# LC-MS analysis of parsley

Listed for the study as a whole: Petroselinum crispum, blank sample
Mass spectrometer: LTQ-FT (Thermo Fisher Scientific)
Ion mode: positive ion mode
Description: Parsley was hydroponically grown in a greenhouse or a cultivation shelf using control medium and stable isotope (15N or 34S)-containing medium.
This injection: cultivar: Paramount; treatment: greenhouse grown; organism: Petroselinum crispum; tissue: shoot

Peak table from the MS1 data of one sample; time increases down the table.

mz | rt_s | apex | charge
739.2662 | 2738 | 6.9e4 | 1
526.1941 | 2738 | 6.6e4 | -
661.1617 | 2738 | 5.5e4 | 1
290.0871 | 2738 | 5.3e4 | -
479.1034 | 2738 | 5.0e4 | -
613.8881 | 2738 | 4.7e4 | -
433.2593 | 2738 | 4.1e4 | -
920.3394 | 2738 | 3.1e4 | 1
395.0976 | 2738 | 2.8e4 | -
903.3143 | 2739 | 1.0e5 | 1
453.1920 | 2739 | 9.9e4 | 1
415.1600 | 2739 | 8.4e4 | 1
249.0606 | 2739 | 7.3e4 | -
581.5677 | 2739 | 6.3e4 | -
649.9849 | 2739 | 6.2e4 | -
480.4234 | 2739 | 3.6e4 | -
377.0866 | 2739 | 3.0e4 | -
651.1565 | 2741 | 1.1e5 | 1
460.2939 | 2741 | 1.0e5 | 1
526.1744 | 2741 | 7.9e4 | -
573.1667 | 2741 | 4.9e4 | 1
552.4764 | 2741 | 4.0e4 | -
537.1454 | 2741 | 3.3e4 | -
437.2177 | 2741 | 3.2e4 | -
493.1318 | 2741 | 3.0e4 | -
803.2103 | 2741 | 3.0e4 | -
415.2359 | 2743 | 1.2e5 | 1
581.5571 | 2743 | 8.4e4 | -
631.2089 | 2743 | 7.8e4 | 1
509.1061 | 2743 | 7.2e4 | 1
649.9739 | 2743 | 7.2e4 | -
690.5942 | 2743 | 5.1e4 | -
480.4176 | 2743 | 5.0e4 | -
748.6435 | 2743 | 5.0e4 | -
562.3802 | 2743 | 4.7e4 | -
610.5656 | 2743 | 3.8e4 | -
481.1341 | 2743 | 3.7e4 | -
861.2518 | 2743 | 3.6e4 | -
488.1548 | 2743 | 3.5e4 | -
846.0741 | 2743 | 3.4e4 | -
